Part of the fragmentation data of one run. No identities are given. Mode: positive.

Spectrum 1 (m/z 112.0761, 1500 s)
m/z  int
85.038  1.000
83.046  0.101
71.047  0.196
69.069  0.022
58.012  0.075

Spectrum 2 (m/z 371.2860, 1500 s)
m/z  int
259.894  0.033
259.119  1.000
241.122  0.368
147.099  0.363
129.065  0.499
111.054  0.126

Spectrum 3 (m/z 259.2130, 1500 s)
m/z  int
241.160  0.431
147.051  1.000
129.039  0.615
111.023  0.060

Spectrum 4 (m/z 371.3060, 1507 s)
m/z  int
259.893  0.024
259.110  1.000
241.063  0.363
240.072  0.043
147.080  0.323
129.080  0.481
111.030  0.109

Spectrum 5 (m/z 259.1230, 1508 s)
m/z  int
241.128  0.521
146.994  1.000
129.067  0.644
111.079  0.082

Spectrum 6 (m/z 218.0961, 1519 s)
m/z  int
201.100  0.028
200.071  0.132
199.089  0.064
191.108  0.052
190.146  0.521
189.103  0.060
178.069  0.040
176.984  0.110
176.105  0.035
175.161  0.024
173.037  0.206
172.120  1.000
166.073  0.055
164.007  0.060
163.088  0.061
162.088  0.139
161.026  0.055
158.968  0.036
157.897  0.028
148.105  0.034
147.020  0.045
144.089  0.150
138.020  0.091
136.041  0.057
134.089  0.066
133.029  0.024

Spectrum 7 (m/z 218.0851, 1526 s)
m/z  int
201.209  0.061
200.085  0.140
199.096  0.022
191.028  0.064
190.031  0.486
177.042  0.082
175.200  0.029
173.860  0.039
173.011  0.129
172.059  1.000
166.105  0.041
164.069  0.048
163.089  0.039
162.039  0.172
161.090  0.042
160.003  0.022
158.922  0.020
150.113  0.024
148.093  0.039
147.059  0.030
144.102  0.146
138.023  0.081
134.121  0.052
131.079  0.027

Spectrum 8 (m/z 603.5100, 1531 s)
m/z  int
585.446  0.106
567.596  0.137
547.477  0.130
546.551  0.120
530.375  0.166
529.338  0.561
528.343  0.280
511.355  0.273
510.478  0.126
423.256  0.070
405.341  0.077
360.232  0.076
342.332  0.317
341.270  0.957
339.319  0.118
338.407  0.070
323.650  0.167
322.035  0.068
319.320  1.000
317.251  0.304
301.992  0.176
301.178  0.148
267.219  0.346
266.250  0.230
265.208  0.741
264.165  0.152
263.137  0.940
247.195  0.243
246.201  0.135
245.219  0.467
244.181  0.125
221.193  0.159
220.141  0.170
213.128  0.153
186.942  0.149
176.996  0.092

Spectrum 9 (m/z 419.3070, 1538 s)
m/z  int
373.927  0.053
294.280  0.025
293.158  1.000
275.862  0.025
275.114  0.641
273.219  0.024
167.018  0.120
148.993  0.317

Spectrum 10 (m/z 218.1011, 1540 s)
m/z  int
202.199  0.035
201.040  0.032
200.096  0.183
199.142  0.026
191.115  0.066
190.132  0.538
189.103  0.057
177.020  0.077
176.138  0.040
175.095  0.023
173.034  0.161
172.076  1.000
164.102  0.063
163.082  0.038
162.077  0.113
149.005  0.022
148.030  0.028
147.109  0.042
145.002  0.027
144.129  0.172
138.075  0.108
136.136  0.096
134.051  0.030

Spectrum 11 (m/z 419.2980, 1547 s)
m/z  int
293.836  0.027
293.174  1.000
275.797  0.024
275.131  0.945
167.043  0.065
148.997  0.402
127.112  0.463

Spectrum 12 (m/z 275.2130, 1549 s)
m/z  int
148.980  0.377
127.104  1.000
85.073  0.654

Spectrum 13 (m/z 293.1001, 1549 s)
m/z  int
275.101  0.134
274.203  0.032
167.089  0.291
149.030  1.000
127.119  0.124
85.065  0.041

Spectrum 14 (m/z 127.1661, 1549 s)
m/z  int
85.048  1.000
71.094  0.873
56.964  0.198

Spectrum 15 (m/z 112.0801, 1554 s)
m/z  int
85.080  1.000
83.062  0.133
71.009  0.188
57.978  0.072

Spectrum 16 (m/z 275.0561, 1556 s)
m/z  int
148.956  0.761
127.099  1.000
85.081  0.625

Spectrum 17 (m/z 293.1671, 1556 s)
m/z  int
275.077  0.130
274.177  0.026
167.086  0.269
149.005  1.000
127.119  0.055
85.066  0.035

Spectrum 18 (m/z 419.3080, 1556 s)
m/z  int
373.780  0.032
293.098  0.454
275.869  0.069
275.128  1.000
149.031  0.510
127.159  0.396

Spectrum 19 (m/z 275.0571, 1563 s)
m/z  int
149.039  1.000
127.143  0.715
85.182  0.571
71.199  0.084

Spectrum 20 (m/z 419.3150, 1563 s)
m/z  int
293.134  0.305
275.765  0.030
275.142  1.000
274.341  0.179
149.018  0.587
127.161  0.250

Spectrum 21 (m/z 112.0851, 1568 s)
m/z  int
85.079  1.000
83.048  0.110
71.041  0.209
57.979  0.060

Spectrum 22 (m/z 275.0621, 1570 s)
m/z  int
149.034  1.000
127.107  0.312
85.085  0.193

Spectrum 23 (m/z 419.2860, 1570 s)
m/z  int
293.066  0.226
275.122  1.000
149.014  0.876
127.140  0.218

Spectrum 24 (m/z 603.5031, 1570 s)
m/z  int
556.466  0.083
548.361  0.059
547.458  0.061
546.516  0.173
530.736  0.173
529.379  0.379
522.304  0.053
459.509  0.119
342.346  0.068
341.305  0.988
340.295  0.158
339.228  0.118
337.393  0.052
335.121  0.086
320.308  0.133
319.219  1.000
317.243  0.124
285.329  0.064
267.257  0.470
265.208  0.530
264.120  0.111
263.222  0.915
255.024  0.091
250.059  0.086
249.174  0.095
248.213  0.069
247.220  0.267
246.141  0.075
245.138  0.469
235.122  0.059
229.105  0.067
223.120  0.054
221.149  0.059
217.152  0.094
189.144  0.142
187.144  0.067

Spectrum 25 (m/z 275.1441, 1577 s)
m/z  int
148.999  1.000
127.118  0.182
85.113  0.148

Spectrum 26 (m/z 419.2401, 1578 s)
m/z  int
293.125  0.190
275.133  0.984
149.038  1.000
127.106  0.167

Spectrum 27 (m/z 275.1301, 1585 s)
m/z  int
149.051  1.000
127.138  0.162
85.159  0.121

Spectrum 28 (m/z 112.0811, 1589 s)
m/z  int
85.038  1.000
83.015  0.108
71.026  0.167
57.970  0.065

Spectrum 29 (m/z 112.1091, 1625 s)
m/z  int
85.066  1.000
83.101  0.116
71.038  0.199
57.982  0.068

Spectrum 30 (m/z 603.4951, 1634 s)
m/z  int
584.580  0.047
547.505  0.118
546.431  0.082
530.613  0.075
529.564  0.130
528.648  0.131
493.380  0.107
483.671  0.063
462.181  0.050
383.119  0.053
342.313  0.274
341.297  1.000
340.247  0.200
339.233  0.259
338.094  0.066
337.217  0.046
335.213  0.058
323.269  0.102
321.274  0.059
319.248  0.544
318.269  0.218
303.351  0.075
301.074  0.092
268.293  0.092
267.300  0.319
266.190  0.097
265.246  0.262
263.224  0.876
262.067  0.090
261.188  0.102
259.258  0.092
249.288  0.162
245.203  0.244
228.238  0.054
227.242  0.046
175.065  0.084

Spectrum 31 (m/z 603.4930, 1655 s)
m/z  int
585.641  0.086
570.475  0.192
547.507  0.105
529.311  0.119
528.260  0.147
511.322  0.130
463.521  0.111
426.464  0.208
419.210  0.100
417.275  0.191
350.293  0.153
341.999  0.096
341.371  1.000
339.220  0.387
337.351  0.089
335.242  0.206
325.331  0.185
321.164  0.180
320.312  0.353
317.334  0.098
315.210  0.116
286.011  0.121
281.052  0.086
267.201  0.665
265.311  0.605
264.217  0.203
263.222  0.753
249.185  0.210
247.140  0.137
246.038  0.234
245.185  0.693
202.942  0.115
192.986  0.282
191.108  0.149
187.133  0.102
175.036  0.088

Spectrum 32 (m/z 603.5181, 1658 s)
m/z  int
567.483  0.096
548.369  0.061
545.330  0.032
530.605  0.042
529.415  0.479
528.531  0.053
390.800  0.117
343.182  0.050
342.201  0.529
341.364  0.553
339.386  0.045
335.233  0.111
324.204  0.038
322.194  0.073
320.313  0.080
319.390  0.703
317.348  0.030
301.342  0.046
267.212  0.486
266.265  0.135
265.083  0.115
264.088  0.076
263.233  1.000
261.130  0.189
247.295  0.082
246.141  0.049
244.214  0.038
235.118  0.063
227.934  0.041
190.024  0.097
189.210  0.133
182.104  0.070
181.203  0.056
179.075  0.103
173.042  0.052

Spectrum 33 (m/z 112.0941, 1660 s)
m/z  int
85.082  1.000
83.062  0.103
71.002  0.206
68.940  0.021
57.939  0.060

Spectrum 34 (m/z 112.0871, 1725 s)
m/z  int
84.990  1.000
83.055  0.104
58.033  0.053

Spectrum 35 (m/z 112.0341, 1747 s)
m/z  int
85.118  1.000
82.975  0.107
71.043  0.216
57.974  0.056

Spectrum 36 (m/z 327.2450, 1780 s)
m/z  int
128.163  0.100
127.136  1.000
109.060  0.109

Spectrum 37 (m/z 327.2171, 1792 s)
m/z  int
128.058  0.106
127.070  1.000

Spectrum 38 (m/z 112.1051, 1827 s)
m/z  int
85.055  1.000
83.037  0.112
71.008  0.175
58.006  0.070

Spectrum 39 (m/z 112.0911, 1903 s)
m/z  int
85.027  1.000
83.040  0.108
71.001  0.194
57.893  0.052

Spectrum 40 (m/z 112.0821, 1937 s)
m/z  int
85.108  1.000
83.017  0.103
71.021  0.195
57.943  0.057

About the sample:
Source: Trichophyton erinacei
Instrument: Orbitrap Fusion
Study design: Culture broth extracts of the dermatophyte Trichophyton erinacei type strain were profiled by LC-MS and molecular networking to detect beta-lactam antibiotics. A pure penicillin G standard was run for comparison.
Run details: strain: IMI 101051; medium: Sabouraud dextrose broth; extract: HP-20 resin, acetone eluate; material: culture broth extract
Study: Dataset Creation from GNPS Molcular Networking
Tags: Hedgehog, Trichophyton, Benzylpenicillin
